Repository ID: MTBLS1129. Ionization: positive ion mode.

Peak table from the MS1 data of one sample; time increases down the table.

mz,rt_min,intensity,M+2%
536.228,6.45,2.8e3,-
339.288,6.45,2.1e4,-
251.642,6.45,4.0e3,-
308.295,6.45,2.6e3,-
623.299,6.46,6.7e3,-
520.305,6.46,6.5e3,-
239.633,6.46,6.4e3,-
470.384,6.46,4.4e3,-
498.229,6.46,4.0e3,-
331.620,6.46,2.3e3,-
322.630,6.47,1.2e4,-
289.658,6.47,6.4e3,-
478.271,6.47,5.6e3,-
725.554,6.47,4.5e3,-
258.130,6.47,3.4e3,-
435.221,6.47,2.8e3,-
560.311,6.47,2.0e4,-
485.263,6.47,1.7e4,-
522.766,6.47,1.5e4,-
544.576,6.47,1.3e4,-
629.313,6.47,1.1e4,-
284.330,6.47,9.8e3,-
272.666,6.47,9.4e3,-
623.293,6.47,7.3e3,-
541.328,6.47,6.9e3,-
590.329,6.47,4.4e3,-
314.642,6.47,4.3e3,-
528.363,6.47,4.2e3,-
247.630,6.47,4.2e3,-
475.413,6.47,3.5e3,-
612.319,6.47,3.5e3,-
331.627,6.47,2.6e3,-
997.592,6.47,2.5e3,-
331.129,6.47,2.4e3,-
499.298,6.48,1.6e4,-
438.674,6.48,1.4e4,-
456.218,6.48,9.2e3,-
506.277,6.48,7.6e3,-
417.235,6.48,5.7e3,28
177.956,6.48,4.4e3,-
420.285,6.48,4.3e3,-
507.287,6.48,2.9e3,-
491.311,6.48,2.7e3,-
510.290,6.48,2.3e3,-
266.284,6.48,1.2e4,-
457.272,6.48,7.1e3,-
566.314,6.48,7.0e3,-
474.227,6.48,6.7e3,-
562.242,6.48,6.1e3,-
479.300,6.48,5.1e3,-
257.598,6.48,5.0e3,-
539.239,6.48,4.9e3,-
521.329,6.48,4.0e3,-
482.585,6.48,3.5e3,-
364.263,6.48,2.8e3,-
251.149,6.48,2.5e3,-
913.529,6.48,2.3e3,-
302.632,6.49,4.1e3,-
269.660,6.49,2.8e3,-
426.731,6.49,6.3e3,-
389.264,6.49,5.8e3,-
480.566,6.50,1.6e4,-
564.298,6.50,1.2e4,-
260.149,6.50,1.1e4,-
283.261,6.50,5.1e3,-
105.109,6.50,3.9e3,-
530.323,6.50,2.8e3,-
429.366,6.50,2.5e3,-
301.627,6.50,4.7e3,-
637.263,6.50,2.5e3,-
298.044,6.51,2.1e4,-
101.951,6.51,6.3e3,-
151.035,6.51,5.6e3,-
280.097,6.51,5.3e3,-
472.366,6.52,2.7e3,-
392.350,6.52,2.4e3,-
572.368,6.52,3.9e3,-
400.304,6.53,4.5e3,-
363.319,6.53,4.5e3,-
365.137,6.53,2.7e3,-
472.358,6.53,2.3e3,-
300.991,6.54,7.2e3,-
510.354,6.54,5.2e3,-
125.082,6.55,3.7e3,-
399.175,6.56,7.9e3,-
301.140,6.56,7.3e3,-
508.303,6.56,6.5e3,-
367.285,6.56,3.7e3,-
383.406,6.56,2.3e3,-
411.094,6.56,1.9e4,19
255.945,6.56,1.1e4,-
283.223,6.56,2.5e3,-
168.025,6.57,2.3e3,-
169.047,6.57,3.1e3,-
605.329,6.58,5.4e3,-
217.104,6.58,5.1e3,-
257.975,6.59,2.3e3,-
398.362,6.59,6.3e3,-
134.117,6.61,6.0e3,-
169.043,6.61,2.7e3,-
371.265,6.61,6.7e3,-
824.538,6.61,3.2e3,-
218.151,6.61,2.8e3,-
628.345,6.61,2.6e3,-
443.251,6.61,2.6e3,-
486.295,6.62,1.3e4,-
251.636,6.62,8.6e3,-
502.261,6.62,7.8e3,-
459.217,6.62,7.4e3,-
482.235,6.62,2.3e3,-
272.659,6.63,3.9e3,-
229.139,6.63,3.7e3,-
273.663,6.63,7.8e3,-
239.969,6.63,6.9e3,-
217.104,6.63,5.2e3,-
272.656,6.63,4.7e3,-
530.357,6.63,4.4e3,-
780.522,6.64,5.7e3,-
293.663,6.64,5.1e3,-
427.304,6.64,4.3e3,-
528.345,6.64,2.3e3,-
570.354,6.65,3.8e3,-
273.914,6.65,3.2e3,-
437.196,6.65,3.0e3,-
468.308,6.66,6.3e3,-
440.412,6.66,5.7e3,-
736.483,6.67,7.6e3,11
359.367,6.67,7.0e3,-
297.240,6.67,4.4e3,-
341.265,6.67,3.9e3,-
354.282,6.67,2.5e3,-
125.087,6.68,3.9e3,-
273.917,6.69,3.2e3,-
280.157,6.69,4.0e3,-
339.158,6.69,2.5e3,-
309.278,6.70,8.3e3,45
692.463,6.70,7.4e3,10
165.987,6.70,5.5e3,-
350.325,6.71,1.8e4,-
343.224,6.71,1.1e4,-
394.349,6.71,5.5e3,-
327.577,6.71,5.5e3,-
330.248,6.71,4.8e3,-
389.221,6.71,4.3e3,-
366.320,6.71,3.9e3,-
345.197,6.71,3.5e3,-
172.110,6.71,2.5e3,-
421.275,6.71,2.3e3,-
151.096,6.72,8.7e3,-
267.250,6.72,2.7e3,-
465.321,6.72,4.5e3,-
228.233,6.73,1.3e4,-
678.478,6.73,4.2e3,-
648.434,6.73,6.4e3,9
231.907,6.73,3.0e3,-
440.374,6.74,3.4e3,-
421.269,6.74,2.7e3,-
452.314,6.75,6.2e3,-
282.907,6.75,3.8e3,-
634.452,6.75,5.7e3,-
542.442,6.76,8.5e3,-
217.104,6.76,6.3e3,-
273.914,6.76,3.3e3,-
217.107,6.76,5.9e3,-
426.356,6.77,2.8e3,-
590.426,6.77,6.7e3,-
604.405,6.77,5.3e3,-
573.408,6.77,2.5e3,-
125.083,6.78,3.9e3,-
421.272,6.79,2.5e3,-
677.339,6.79,6.4e3,18
546.400,6.79,6.2e3,13
536.371,6.79,3.0e3,-
231.907,6.79,2.7e3,-
490.330,6.80,5.1e3,-
394.270,6.80,1.5e4,-
560.380,6.80,5.0e3,-
502.373,6.80,4.5e3,-
395.272,6.80,4.1e3,-
229.139,6.80,3.7e3,-
82.018,6.80,2.6e3,-
507.327,6.81,3.6e3,-
372.281,6.81,3.3e3,-
273.917,6.81,3.5e3,-
226.160,6.81,3.3e3,-
705.587,6.81,2.9e3,-
471.333,6.81,2.6e3,-
458.347,6.83,2.6e3,-
115.963,6.83,5.0e3,-
463.302,6.83,4.5e3,-
375.249,6.84,5.8e3,-
419.277,6.84,5.4e3,-
337.105,6.84,3.5e3,-
413.265,6.84,3.2e3,-
359.242,6.84,2.5e3,-
452.313,6.85,1.7e4,-
239.969,6.85,5.8e3,-
377.267,6.85,3.0e3,-
399.249,6.86,6.8e3,-
516.354,6.86,4.0e3,-
231.910,6.86,2.5e3,-
346.270,6.86,5.1e3,-
472.400,6.86,4.9e3,-
133.063,6.86,3.6e3,-
282.907,6.86,3.6e3,-
324.290,6.87,4.3e3,-
354.286,6.87,2.5e3,-
360.361,6.88,1.3e4,-
482.325,6.88,1.4e4,-
341.303,6.88,9.6e3,-
504.306,6.88,3.0e3,-
391.282,6.89,6.0e3,-
285.241,6.89,4.2e3,-
82.014,6.89,2.4e3,-
124.961,6.89,2.4e3,-
330.245,6.89,7.5e3,-
466.328,6.89,4.3e3,-
429.860,6.89,2.5e3,-
353.267,6.90,3.5e3,-
512.325,6.90,2.7e3,-
306.174,6.90,2.3e3,-
399.769,6.90,3.2e3,-
104.106,6.91,1.5e4,-
546.353,6.91,1.3e4,-
281.662,6.91,7.9e3,-
217.104,6.91,5.7e3,-
608.324,6.91,3.1e3,-
354.281,6.91,2.7e3,-
781.557,6.92,2.8e3,-
362.243,6.93,3.2e3,-
476.370,6.94,6.4e3,-
261.130,6.94,5.0e3,-
788.614,6.94,3.5e3,-
239.969,6.95,5.3e3,-
273.914,6.95,3.7e3,-
433.253,6.95,2.4e3,-
217.107,6.95,6.1e3,-
282.903,6.95,3.3e3,-
309.203,6.97,9.8e3,-
217.104,6.97,6.3e3,-
312.362,6.97,6.2e3,-
478.327,6.97,3.9e3,-
229.139,6.97,3.8e3,-
688.519,6.98,3.2e3,-
311.294,6.98,2.7e3,-
341.267,6.98,2.7e3,-
297.240,6.98,4.4e3,-
603.533,6.98,3.7e3,-
832.574,6.99,3.4e3,-
306.174,6.99,2.6e3,-
644.493,7.00,3.5e3,-
124.958,7.00,2.5e3,-
441.186,7.00,6.7e3,-
191.617,7.00,5.8e3,-
171.104,7.00,5.4e3,-
180.110,7.00,3.2e3,-
404.195,7.00,3.1e3,-
308.190,7.00,2.4e3,-
471.156,7.00,2.4e3,-
298.045,7.01,2.0e4,-
338.345,7.01,7.5e3,-
101.951,7.01,7.4e3,-
151.035,7.01,4.3e3,-
448.292,7.02,3.5e3,-
325.236,7.02,2.8e3,-
310.313,7.02,5.8e3,-
475.280,7.02,3.7e3,-
502.387,7.02,3.4e3,-
261.137,7.03,8.7e3,-
399.216,7.03,8.3e3,-
566.275,7.03,5.2e3,-
600.467,7.03,4.7e3,-
411.762,7.03,3.1e3,-
477.228,7.03,9.8e3,-
269.643,7.03,6.1e3,-
461.262,7.03,5.3e3,-
310.309,7.03,4.0e3,-
501.298,7.03,3.5e3,-
273.163,7.03,3.1e3,-
588.258,7.03,3.0e3,-
411.767,7.03,2.8e3,-
538.243,7.04,6.6e3,35
556.444,7.04,4.9e3,-
339.288,7.04,3.9e3,-
518.254,7.04,3.7e3,-
258.133,7.04,2.9e3,-
167.986,7.04,2.5e3,-
311.257,7.04,4.2e3,-
237.219,7.04,2.7e3,-
487.279,7.05,2.0e4,-
290.669,7.05,1.6e4,-
522.321,7.05,1.0e4,-
631.325,7.05,9.3e3,-
614.336,7.05,6.3e3,-
626.303,7.05,5.7e3,-
294.187,7.05,3.8e3,-
646.280,7.05,3.4e3,58
291.646,7.05,2.3e3,-
543.344,7.06,1.5e4,-
506.359,7.06,1.3e4,-
323.638,7.06,1.1e4,10
625.312,7.06,8.6e3,-
524.907,7.06,7.2e3,-
592.345,7.06,6.2e3,17
332.627,7.06,5.3e3,-
184.072,7.06,4.5e3,-
630.306,7.06,4.3e3,-
530.379,7.06,3.9e3,-
554.333,7.06,3.5e3,-
552.330,7.06,3.1e3,-
535.357,7.06,2.5e3,-
282.673,7.06,5.9e3,-
315.649,7.06,4.1e3,-
303.190,7.06,3.2e3,-
311.162,7.06,3.2e3,-
324.143,7.06,2.9e3,-
735.417,7.07,1.4e4,10
512.417,7.07,5.7e3,-
517.368,7.07,2.4e3,-
376.318,7.07,9.1e3,-
221.117,7.07,4.3e3,-
229.139,7.07,3.5e3,-
472.365,7.07,3.0e3,-
370.364,7.08,8.7e3,-
362.243,7.08,2.5e3,-
355.282,7.08,1.5e4,-
468.389,7.09,5.3e3,-
473.346,7.09,3.8e3,-
362.237,7.09,2.8e3,-
450.291,7.09,4.0e3,-
217.104,7.10,6.4e3,-
282.903,7.10,2.8e3,-
371.264,7.10,9.7e3,-
442.389,7.10,7.9e3,-
184.003,7.10,4.5e3,-
229.142,7.10,3.8e3,-
273.914,7.10,3.4e3,-
424.363,7.10,2.9e3,-
429.319,7.11,6.3e3,-
225.911,7.11,6.0e3,-
291.163,7.11,4.1e3,-
309.135,7.11,3.1e3,-
407.335,7.11,2.6e3,-
280.263,7.11,5.7e3,-
363.311,7.11,4.2e3,-
235.206,7.11,3.0e3,-
98.961,7.12,1.3e4,-
341.265,7.12,1.3e4,-
385.290,7.12,7.9e3,-
297.239,7.12,5.5e3,-
125.086,7.12,4.9e3,-
396.383,7.12,3.3e3,-
232.890,7.12,2.5e3,-
508.340,7.14,1.1e4,-
441.237,7.14,1.8e4,11
367.195,7.14,1.7e4,-
459.205,7.14,3.4e3,-
555.219,7.14,2.5e3,-
237.219,7.15,1.9e4,-
425.477,7.15,1.5e4,-
504.226,7.15,5.4e3,-
293.224,7.15,5.4e3,-
570.471,7.15,5.0e3,-
471.261,7.15,4.9e3,-
294.670,7.15,4.8e3,-
385.750,7.15,4.8e3,-
422.257,7.15,4.5e3,-
430.209,7.15,4.3e3,-
334.203,7.15,4.2e3,-
193.115,7.15,3.6e3,-
571.187,7.15,3.1e3,-
213.129,7.15,2.8e3,-
383.278,7.15,2.7e3,-
359.241,7.15,2.7e3,-
509.218,7.15,2.4e3,-
255.232,7.15,2.4e3,-
403.488,7.15,2.3e3,-
329.268,7.15,2.0e4,-
351.252,7.15,9.2e3,-
219.210,7.15,7.5e3,-
572.369,7.15,6.9e3,-
344.261,7.15,5.8e3,-
397.240,7.15,4.8e3,-
428.335,7.15,3.6e3,-
348.242,7.15,3.3e3,-
497.175,7.15,2.9e3,-
184.110,7.16,1.8e4,-
204.624,7.16,3.2e3,-
481.202,7.16,2.9e3,-
239.969,7.16,3.1e3,-
201.975,7.16,2.9e3,-
229.139,7.17,3.9e3,-
379.283,7.18,8.9e3,-
401.271,7.18,3.9e3,-
209.119,7.18,3.6e3,-
145.954,7.18,2.8e3,-
217.104,7.18,6.5e3,-
125.082,7.19,5.2e3,-
548.297,7.19,3.6e3,-
485.113,7.19,2.6e3,-
